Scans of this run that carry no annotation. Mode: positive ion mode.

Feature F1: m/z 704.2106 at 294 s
704.2115; 100 / 669.1760; 18 / 644.3090; 9 / 447.1237; 14 / 431.0923; 23 / 430.0931; 8 / 429.0921; 17 / 373.1011; 24 / 372.1037; 13 / 371.1001; 20 / 357.0682; 34 / 356.0752; 15 / 355.0759; 22 / 343.0145; 18 / 341.0154; 9 / 281.0506; 11 / 267.0019; 10 / 223.0630; 9

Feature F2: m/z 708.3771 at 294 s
708.3782; 100 / 621.3129; 14 / 565.2501; 2 / 509.1847; 1 / 453.1152; 1 / 433.0833; 1 / 359.0617; 1 / 297.0937; 1 / 271.2056; 1 / 88.0770; 8

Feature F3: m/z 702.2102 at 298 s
702.2136; 100 / 667.1775; 13 / 643.2855; 6 / 519.1436; 3 / 503.1147; 5 / 445.1193; 45 / 429.0896; 43 / 371.1010; 60 / 355.0700; 73 / 341.0185; 27 / 297.0820; 11 / 281.0504; 20 / 267.0003; 14 / 223.0646; 13 / 207.0330; 5

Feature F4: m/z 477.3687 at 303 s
477.3708; 100 / 460.2535; 9 / 442.3276; 7 / 417.2012; 15 / 417.1421; 17 / 365.1887; 6 / 251.1920; 3 / 195.0383; 4 / 116.9695; 3 / 59.0631; 68

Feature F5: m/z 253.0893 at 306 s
253.0891; 11 / 195.0361; 100 / 134.9784; 6 / 116.9683; 68 / 59.0629; 45

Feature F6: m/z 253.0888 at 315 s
253.0902; 10 / 195.0363; 100 / 134.9780; 6 / 116.9679; 68 / 59.0627; 43

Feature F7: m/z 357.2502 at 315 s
357.2466; 100 / 348.2487; 13 / 340.3581; 3 / 339.2745; 5 / 296.9908; 6 / 296.8595; 3 / 274.9673; 6 / 269.1403; 4 / 256.9604; 7 / 254.9876; 4 / 253.1452; 4 / 239.0030; 7 / 237.0067; 10 / 236.9748; 17 / 236.2431; 5 / 162.9465; 26 / 118.9195; 6 / 59.0618; 9

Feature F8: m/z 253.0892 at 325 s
253.0899; 11 / 195.0358; 100 / 134.9785; 6 / 116.9678; 72 / 59.0625; 37

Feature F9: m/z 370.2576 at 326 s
370.2558; 100 / 361.2534; 33 / 353.2600; 8 / 352.0338; 2 / 262.2531; 20 / 252.1512; 2 / 240.0320; 2 / 237.1072; 2 / 227.1175; 4 / 222.0219; 2 / 198.8964; 2 / 195.0399; 2 / 176.1253; 5 / 162.9464; 19 / 121.0981; 4 / 118.9208; 5 / 86.0956; 2 / 59.0644; 4

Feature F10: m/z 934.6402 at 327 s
934.6376; 100 / 805.5075; 4 / 805.4820; 2 / 749.4239; 20 / 731.4164; 6 / 693.3619; 20 / 675.3649; 7 / 639.4183; 6 / 637.3042; 10 / 619.2951; 9 / 583.3680; 5 / 581.2296; 11 / 563.2213; 4 / 527.2997; 9 / 527.2814; 4 / 471.2454; 4 / 471.2243; 5 / 415.1780; 8

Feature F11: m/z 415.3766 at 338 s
397.3771; 100 / 397.3629; 38 / 397.3498; 12 / 355.0540; 35 / 256.9748; 10 / 221.0916; 19 / 59.0649; 10 / 57.0715; 5

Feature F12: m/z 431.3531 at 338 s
413.3664; 6 / 237.0827; 100 / 195.0358; 64 / 167.0685; 5 / 165.0939; 5 / 134.9784; 8 / 116.9682; 19

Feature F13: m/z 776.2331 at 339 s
776.2324; 100 / 741.1993; 5 / 741.1750; 3 / 519.1393; 4 / 503.1054; 15 / 445.1205; 23 / 429.0897; 21 / 415.0304; 3 / 389.1132; 3 / 371.1039; 37 / 355.0684; 37 / 341.0181; 15 / 299.0604; 3 / 297.0833; 9 / 281.0500; 16 / 267.0012; 8 / 223.0650; 5 / 184.0732; 3

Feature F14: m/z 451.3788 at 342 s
451.3770; 100 / 409.3289; 28 / 391.3217; 17 / 390.9726; 38 / 373.3071; 10 / 321.2387; 5 / 307.2247; 7 / 293.2120; 6 / 251.1590; 6 / 233.1631; 4 / 205.1248; 4 / 195.0345; 8 / 177.0916; 9 / 165.0891; 10 / 163.0753; 4 / 151.0733; 11 / 71.0875; 4 / 59.0624; 25

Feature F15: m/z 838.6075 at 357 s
838.6064; 16 / 780.5518; 100 / 184.0732; 12

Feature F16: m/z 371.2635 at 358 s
371.2686; 79 / 362.2617; 32 / 353.0371; 6 / 329.0104; 28 / 311.0113; 9 / 310.9945; 7 / 268.9487; 18 / 268.2674; 12 / 264.2699; 21 / 195.0362; 100 / 184.8554; 5 / 184.0705; 5 / 162.9457; 22 / 159.0140; 8 / 136.9333; 12 / 129.0553; 5 / 116.9685; 49 / 59.0631; 20

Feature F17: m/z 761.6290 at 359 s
703.5749; 100 / 184.0732; 27

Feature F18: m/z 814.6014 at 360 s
814.6009; 21 / 756.5509; 100 / 629.5450; 6 / 184.0735; 15

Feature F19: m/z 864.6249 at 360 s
864.6244; 17 / 806.5668; 100 / 804.5158; 11 / 184.0729; 11

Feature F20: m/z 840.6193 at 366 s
840.6195; 19 / 782.5675; 100 / 184.0724; 12

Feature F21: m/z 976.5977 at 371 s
976.6000; 20 / 782.5683; 100 / 184.0747; 10

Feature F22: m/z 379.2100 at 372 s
379.2140; 21 / 319.0093; 9 / 318.9773; 7 / 296.9520; 6 / 280.0950; 12 / 275.0775; 5 / 275.0641; 4 / 260.9449; 7 / 258.9632; 9 / 257.0009; 6 / 256.9685; 13 / 249.0751; 5 / 232.9599; 5 / 217.0166; 100 / 214.9515; 35 / 195.0362; 10 / 185.1611; 9 / 149.0220; 41

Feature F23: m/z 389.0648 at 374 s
389.0628; 7 / 371.0534; 19 / 195.0358; 100 / 116.9676; 30

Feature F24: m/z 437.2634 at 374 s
437.2638; 100 / 420.3252; 17 / 334.9250; 10 / 256.9648; 23 / 256.9532; 5 / 201.0490; 12 / 195.0408; 18 / 59.0634; 61

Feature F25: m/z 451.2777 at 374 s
451.2843; 100 / 408.9750; 24 / 390.9790; 55 / 214.9741; 4 / 214.9586; 9 / 59.0619; 47

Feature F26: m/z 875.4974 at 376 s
875.5061; 100 / 853.5256; 6 / 844.5093; 8 / 828.5652; 13 / 817.6448; 13 / 817.5742; 6 / 815.5530; 28 / 769.4994; 9 / 681.5020; 14 / 681.4643; 12 / 623.3966; 7 / 582.5804; 6 / 195.0364; 49 / 116.9627; 4

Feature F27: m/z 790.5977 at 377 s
732.5518; 100 / 184.0741; 16

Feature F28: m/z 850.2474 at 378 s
850.2519; 100 / 828.5689; 4 / 815.2208; 9 / 815.1921; 4 / 799.1951; 3 / 769.4768; 3 / 645.4653; 2 / 519.1401; 4 / 503.1052; 6 / 445.1210; 12 / 429.0849; 13 / 371.1007; 27 / 355.0699; 37 / 341.0181; 9 / 297.0822; 3 / 281.0510; 12 / 266.9962; 2 / 223.0620; 3

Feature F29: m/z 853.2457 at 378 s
853.2473; 100 / 795.5765; 9 / 794.5582; 9 / 740.5736; 5 / 658.9857; 6 / 448.1181; 6 / 447.1162; 11 / 445.1139; 5 / 430.0750; 7 / 374.0982; 10 / 373.1039; 8 / 372.1130; 5 / 371.1067; 9 / 357.0674; 5 / 356.0699; 5 / 355.0724; 12 / 283.0464; 7 / 184.0733; 4

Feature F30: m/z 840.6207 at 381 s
840.6218; 14 / 782.5676; 100 / 184.0737; 12

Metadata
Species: Homo sapiens
Study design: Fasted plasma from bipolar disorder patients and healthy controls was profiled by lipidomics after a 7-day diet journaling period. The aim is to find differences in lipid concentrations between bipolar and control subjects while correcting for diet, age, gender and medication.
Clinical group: bipolar disorder (type I)
Method: positive mode QTOF
Material: fasted plasma
Data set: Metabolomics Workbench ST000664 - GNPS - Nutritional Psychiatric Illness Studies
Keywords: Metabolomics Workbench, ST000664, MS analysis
